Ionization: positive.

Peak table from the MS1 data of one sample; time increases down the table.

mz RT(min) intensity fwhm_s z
139.988 6.54 1.6e1 7 -
154.985 6.54 1.4e1 3 -
100.512 6.55 2.0e1 16 -
145.927 6.55 1.5e1 5 -
699.139 6.56 6.1e1 2 -
112.962 6.57 1.5e1 5 -
102.012 6.58 1.5e1 4 -
112.018 6.59 2.8e1 8 -
315.219 6.61 4.3e1 4 -
111.523 6.61 1.3e1 5 -
550.260 6.62 3.6e1 4 -
111.985 6.62 2.2e1 4 -
110.023 6.62 2.0e1 8 -
567.274 6.63 5.5e1 4 1
186.953 6.64 3.8e1 7 -
130.010 6.66 2.2e1 6 -
186.957 6.70 4.3e1 7 -
115.969 6.72 1.3e1 6 -
113.967 6.73 6.6e1 86 -
158.004 6.73 3.8e1 12 -
159.114 6.74 1.5e1 5 -
803.180 6.74 1.4e1 3 -
158.000 6.75 4.5e1 9 -
128.953 6.76 5.4e1 27 -
112.019 6.77 3.1e1 28 -
102.015 6.77 1.8e1 7 -
154.989 6.77 2.1e1 5 -
111.987 6.78 2.1e1 9 -
130.013 6.80 1.7e1 5 -
112.964 6.80 1.3e1 8 -
285.159 6.81 4.1e1 3 -
139.989 6.81 1.6e1 10 -
141.962 6.86 3.2e1 5 -
130.008 6.88 2.0e1 6 -
186.954 6.90 4.2e1 8 -
171.992 6.90 1.4e1 11 -
130.969 6.91 5.9e1 18 -
112.016 6.92 2.7e1 5 -
102.013 6.92 1.8e1 5 -
158.006 6.93 3.3e1 4 -
154.990 6.94 2.0e1 4 -
115.970 6.96 1.5e1 6 -
102.017 6.97 1.9e1 12 -
272.051 6.99 1.4e1 3 -
112.963 6.99 1.5e1 13 -
631.099 7.00 2.9e1 4 -
581.230 7.00 1.6e1 4 -
491.114 7.01 1.5e1 5 -
141.960 7.02 3.6e1 11 -
100.513 7.02 1.5e1 12 -
111.988 7.03 2.1e1 14 -
169.970 7.04 1.3e1 3 -
154.984 7.06 2.2e1 5 -
330.060 7.07 5.7e1 5 -
427.986 7.07 2.5e1 4 -
186.952 7.08 3.9e1 5 -
426.001 7.08 2.4e1 2 -
428.000 7.08 1.6e1 4 -
374.269 7.15 6.8e1 5 1
515.118 7.15 5.3e1 4 -
150.133 7.15 2.9e1 6 -
475.310 7.15 1.6e1 6 -
362.112 7.15 1.4e1 6 -
151.108 7.15 1.2e1 3 -
682.147 7.15 5.2e1 4 -
696.348 7.15 2.0e1 5 -
708.320 7.16 7.0e1 4 -
585.366 7.16 6.8e1 3 -
692.300 7.16 6.3e1 3 -
360.254 7.16 6.1e1 4 -
1091.400 7.16 5.9e1 3 1
387.121 7.16 4.1e1 4 -
719.307 7.16 3.4e1 4 -
382.127 7.16 3.1e1 5 -
239.169 7.16 2.8e1 6 -
107.089 7.16 2.7e1 5 -
362.120 7.16 2.5e1 3 -
133.101 7.17 4.9e1 4 -
1094.417 7.17 3.8e1 3 -
718.309 7.17 2.7e1 3 -
283.101 7.17 2.2e1 3 -
247.193 7.17 1.4e1 3 -
119.088 7.17 1.4e1 4 -
346.241 7.18 6.8e1 4 1
135.117 7.18 4.2e1 5 -
424.132 7.18 3.1e1 4 -
167.142 7.18 3.0e1 5 -
163.040 7.19 1.5e1 4 -
557.128 7.20 7.7e1 3 -
498.106 7.21 3.4e1 5 -
598.271 7.21 2.2e1 4 -
115.967 7.22 1.6e1 4 -
297.208 7.23 2.6e1 4 -
130.011 7.24 1.8e1 6 -
102.018 7.24 1.5e1 6 -
128.956 7.25 4.8e1 6 -
186.955 7.25 4.2e1 12 -
171.991 7.26 1.4e1 5 -
128.953 7.26 5.0e1 4 -
145.931 7.26 1.4e1 9 -
112.957 7.28 1.7e1 6 -
115.965 7.30 1.7e1 7 -
111.022 7.31 7.0e1 12 -
111.984 7.31 2.7e1 6 -
158.002 7.32 3.6e1 11 -
100.513 7.33 1.6e1 17 -
112.018 7.34 3.6e1 20 -
128.951 7.35 5.4e1 9 -
143.037 7.35 1.3e1 9 -
110.022 7.37 2.2e1 4 -
156.967 7.37 1.9e1 3 -
226.171 7.38 3.4e1 4 -
159.965 7.38 2.0e1 6 -
171.994 7.38 1.2e1 5 -
127.043 7.41 1.5e1 4 -
159.960 7.41 1.2e1 7 -
473.101 7.42 1.8e1 5 -
113.967 7.42 5.9e1 26 -
141.961 7.42 5.6e1 15 -
130.010 7.44 2.0e1 19 -
128.955 7.47 5.0e1 3 -
156.971 7.47 1.5e1 7 -
139.992 7.48 1.5e1 4 -
141.962 7.48 3.1e1 6 -
110.023 7.50 1.9e1 8 -
323.065 7.53 6.5e1 4 -
238.057 7.53 5.1e1 5 -
1461.718 7.53 3.3e1 5 -
283.054 7.53 5.1e1 3 -
251.116 7.53 2.4e1 4 -
111.989 7.56 2.0e1 4 -
376.285 7.58 6.3e1 3 -
426.150 7.59 4.6e1 3 -
699.378 7.59 3.9e1 5 -
608.401 7.59 2.8e1 4 -
1102.452 7.59 2.4e1 4 -
1098.444 7.59 6.3e1 4 1
1097.457 7.59 5.4e1 5 -
362.269 7.59 5.1e1 6 -
1045.545 7.59 4.5e1 5 -
133.103 7.59 4.5e1 6 -
253.064 7.59 2.1e1 5 -
214.150 7.59 2.0e1 4 -
131.087 7.59 1.5e1 6 -
348.253 7.60 6.9e1 3 -
625.416 7.60 6.3e1 5 -
267.057 7.60 5.2e1 4 -
721.358 7.60 4.8e1 4 -
1100.462 7.60 4.4e1 4 -
171.102 7.60 4.4e1 4 -
386.154 7.60 4.3e1 5 -
481.280 7.60 3.6e1 4 1
1068.478 7.60 3.5e1 3 -
661.437 7.60 3.5e1 4 -
490.326 7.60 3.4e1 3 -
736.321 7.60 2.1e1 3 -
279.202 7.60 1.6e1 6 -
726.328 7.60 1.3e1 4 -
369.181 7.61 6.7e1 6 -
607.410 7.61 6.6e1 4 -
135.115 7.61 5.9e1 6 -
167.141 7.61 5.3e1 6 -
710.342 7.61 4.3e1 4 -
111.084 7.61 1.9e1 4 -
125.099 7.61 1.6e1 5 -
401.189 7.61 1.5e1 5 -
301.242 7.62 2.5e1 4 -
851.476 7.62 2.3e1 5 -
165.130 7.63 4.2e1 3 -
323.073 7.64 2.4e1 4 -
112.964 7.64 1.5e1 3 -
569.306 7.65 1.2e1 3 -
599.278 7.66 3.5e1 4 -
102.013 7.66 1.2e1 3 -
121.103 7.69 2.6e1 14 -
271.075 7.70 6.9e1 6 -
180.146 7.70 6.3e1 5 -
110.019 7.70 2.2e1 10 -
453.247 7.70 5.9e1 5 -
485.203 7.70 5.1e1 2 -
750.249 7.70 2.4e1 4 -
538.124 7.70 1.6e1 5 -
237.137 7.71 4.3e1 5 -
119.089 7.71 3.4e1 5 -
268.069 7.71 2.4e1 6 -
158.002 7.73 2.4e1 4 -
139.991 7.73 1.7e1 5 -
111.987 7.76 2.3e1 22 -
102.022 7.77 1.8e1 6 -
100.514 7.79 1.4e1 16 -
130.012 7.80 2.0e1 9 -
128.950 7.81 4.8e1 6 -
241.875 7.81 1.7e1 4 -
115.967 7.82 1.5e1 6 -
128.955 7.83 5.8e1 25 -
111.522 7.83 1.4e1 17 -
293.201 7.85 2.1e1 5 -
113.969 7.86 6.2e1 47 -
186.955 7.86 4.6e1 6 -
141.964 7.88 4.2e1 16 -
158.002 7.90 3.5e1 5 -
154.990 7.90 2.0e1 4 -
182.968 7.90 1.5e1 8 -
552.281 7.92 2.1e1 5 -
682.226 7.92 4.1e1 8 -
602.303 7.93 7.3e1 4 1
505.246 7.93 6.5e1 6 -
620.181 7.93 1.5e1 5 -
171.994 7.93 1.3e1 13 -
487.244 7.94 3.6e1 3 -
637.184 7.94 2.8e1 5 -
566.256 7.94 1.7e1 5 -
312.103 7.94 1.6e1 3 -
1187.550 7.94 1.3e1 4 -
610.247 7.94 1.2e1 6 -
158.005 7.95 3.3e1 3 -
641.207 7.95 2.9e1 4 -
231.044 7.95 1.9e1 6 -
1222.425 7.96 2.2e1 5 -
283.231 7.97 7.2e1 6 -
605.249 7.97 3.0e1 4 -
630.338 7.97 1.6e1 5 -
636.184 7.97 3.2e1 7 -
548.246 7.97 2.0e1 5 -
112.960 7.98 1.4e1 3 -
112.020 7.99 3.7e1 24 -
115.965 8.00 1.3e1 6 -
145.933 8.01 1.6e1 9 -
154.991 8.02 1.6e1 4 -
159.964 8.02 1.3e1 7 -
112.019 8.08 4.1e1 19 -
154.986 8.08 1.6e1 6 -
143.963 8.09 1.4e1 5 -
158.001 8.12 3.2e1 9 -
110.021 8.14 2.3e1 30 -
128.956 8.15 5.6e1 12 -
102.020 8.15 2.1e1 2 -
102.021 8.21 1.4e1 4 -
158.005 8.22 3.2e1 8 -
159.968 8.22 1.4e1 5 -
130.969 8.24 5.7e1 67 -
115.964 8.24 1.6e1 10 -
111.988 8.25 2.4e1 9 -
228.191 8.28 6.7e1 6 -
186.955 8.29 5.0e1 12 -
169.979 8.29 1.7e1 8 -
128.952 8.30 5.1e1 7 -
102.014 8.30 1.7e1 9 -
275.185 8.30 1.6e1 4 -
112.021 8.31 3.8e1 7 -
275.199 8.31 1.7e1 6 -
111.523 8.31 1.4e1 24 -
113.966 8.33 6.2e1 8 -
141.962 8.33 4.6e1 10 -
115.972 8.33 1.7e1 4 -
139.989 8.35 1.7e1 5 -
143.038 8.35 1.3e1 5 -
159.960 8.38 1.4e1 4 -
171.993 8.41 1.7e1 7 -
109.105 8.43 1.3e1 4 -
100.513 8.45 1.8e1 16 -
547.261 8.46 1.9e1 6 -
128.952 8.47 4.5e1 12 -
110.022 8.47 2.8e1 25 -
143.960 8.47 1.7e1 4 -
182.959 8.47 1.3e1 3 -
111.520 8.47 1.3e1 6 -
158.001 8.48 4.0e1 7 -
241.880 8.48 1.9e1 4 -
139.986 8.48 1.7e1 8 -
113.967 8.50 6.3e1 8 1
130.013 8.50 2.1e1 8 -
169.978 8.50 1.6e1 3 -
265.097 8.51 5.0e1 4 -
128.955 8.52 5.3e1 19 -
184.986 8.53 1.2e1 6 -
141.966 8.57 4.0e1 7 -
169.982 8.58 1.3e1 3 -
159.970 8.59 1.3e1 6 -
158.004 8.60 3.5e1 10 -
130.009 8.60 2.5e1 6 -
112.964 8.60 1.3e1 3 -
102.017 8.61 1.4e1 4 -
432.207 8.62 1.6e1 4 -
114.973 8.62 1.4e1 3 -
169.974 8.63 1.5e1 6 -
113.968 8.67 6.0e1 45 -
139.992 8.67 2.1e1 16 -
497.271 8.68 1.5e1 4 -
145.935 8.69 1.4e1 2 -
115.968 8.70 1.9e1 12 -
184.983 8.71 1.5e1 6 -
130.011 8.72 2.3e1 9 -
100.514 8.73 2.3e1 12 -
186.955 8.75 4.1e1 6 -
128.956 8.76 4.3e1 5 -
158.001 8.79 3.3e1 7 -
100.511 8.79 1.8e1 8 -
111.983 8.80 2.4e1 12 -
115.973 8.82 1.5e1 8 -
158.005 8.83 2.7e1 3 -
274.263 8.83 1.3e1 3 -
169.975 8.85 1.6e1 4 -
275.190 8.88 6.9e1 8 -
333.187 8.88 1.4e1 5 -
111.522 8.90 1.6e1 22 -
139.988 8.90 2.4e1 6 -
111.990 8.90 2.1e1 6 -
102.014 8.91 1.4e1 4 -
128.954 8.92 5.5e1 16 -
112.962 8.92 1.3e1 8 -
158.004 8.93 3.8e1 9 -
130.008 8.96 2.5e1 8 -
159.964 8.96 1.6e1 5 -
100.511 8.97 1.9e1 8 -
279.213 9.00 2.3e1 6 -
111.523 9.01 1.8e1 8 -
130.969 9.03 5.5e1 31 -
110.019 9.04 2.4e1 5 -
100.514 9.05 1.9e1 6 -
489.074 9.07 3.3e1 6 -
369.150 9.07 6.1e1 7 -
115.968 9.07 1.8e1 3 -
127.043 9.08 1.5e1 5 -
489.208 9.09 4.6e1 4 -
147.066 9.09 2.8e1 8 -
425.113 9.10 7.1e1 10 -
827.213 9.10 3.3e1 5 -
119.058 9.10 1.5e1 5 -
441.065 9.10 1.4e1 4 -
486.066 9.11 5.8e1 5 -
826.191 9.11 3.0e1 4 -
281.091 9.12 5.8e1 6 -
487.073 9.12 3.4e1 4 -
263.083 9.12 1.3e1 6 -
811.244 9.12 1.4e1 7 -
112.956 9.12 1.3e1 3 -
488.231 9.15 3.5e1 5 -
288.277 9.15 2.8e1 10 -
101.072 9.16 1.3e1 2 -
129.055 9.16 1.3e1 4 -
281.083 9.18 4.2e1 4 -
115.973 9.18 1.2e1 6 -
102.021 9.18 1.3e1 6 -
158.003 9.20 3.9e1 14 -
139.986 9.22 1.9e1 4 -
130.011 9.24 2.0e1 19 -
102.015 9.24 1.3e1 6 -
169.974 9.25 1.8e1 4 -
115.969 9.25 1.7e1 8 -
100.510 9.25 1.4e1 7 -
186.956 9.28 4.5e1 38 -
141.961 9.29 4.7e1 41 -
182.976 9.29 2.4e1 7 -
1461.568 9.29 1.3e1 6 -
432.217 9.32 3.0e1 4 -
111.524 9.35 1.6e1 15 -
112.019 9.38 5.3e1 66 -
228.260 9.38 1.7e1 3 -
288.274 9.40 1.5e1 5 -
158.005 9.40 3.3e1 3 -
110.022 9.41 2.9e1 18 -
100.513 9.45 1.8e1 28 -
186.952 9.45 3.1e1 8 -
140.991 9.46 1.2e1 4 -
128.955 9.47 4.5e1 10 -
1461.736 9.47 1.3e1 4 -
111.988 9.49 1.9e1 8 -
159.965 9.49 1.5e1 2 -
130.971 9.51 4.2e1 4 -
169.969 9.51 1.3e1 4 -
140.995 9.51 1.3e1 6 -
241.874 9.53 1.3e1 6 -
186.954 9.54 3.9e1 6 -
112.020 9.55 4.6e1 9 -
141.964 9.56 3.9e1 6 -
130.012 9.56 2.2e1 6 -
115.974 9.56 2.2e1 4 -
316.266 9.57 1.3e1 6 -
139.988 9.60 2.1e1 4 -
111.523 9.61 1.8e1 11 -
130.970 9.62 4.1e1 26 -
184.985 9.62 1.7e1 3 -
194.116 9.66 2.1e1 6 -
154.991 9.66 1.5e1 5 -
115.968 9.67 2.5e1 15 -
293.198 9.67 2.0e1 5 -
141.960 9.69 3.9e1 9 -
241.878 9.70 1.7e1 11 -
143.961 9.70 1.2e1 4 -
110.022 9.71 2.8e1 16 -
130.008 9.71 1.9e1 6 -
159.970 9.73 1.3e1 4 -
111.988 9.75 1.7e1 11 -
100.512 9.76 2.1e1 23 -
141.965 9.77 4.1e1 9 -
139.988 9.80 2.5e1 6 -
154.992 9.83 1.6e1 4 -
169.980 9.83 1.5e1 4 -
143.962 9.84 1.9e1 6 -
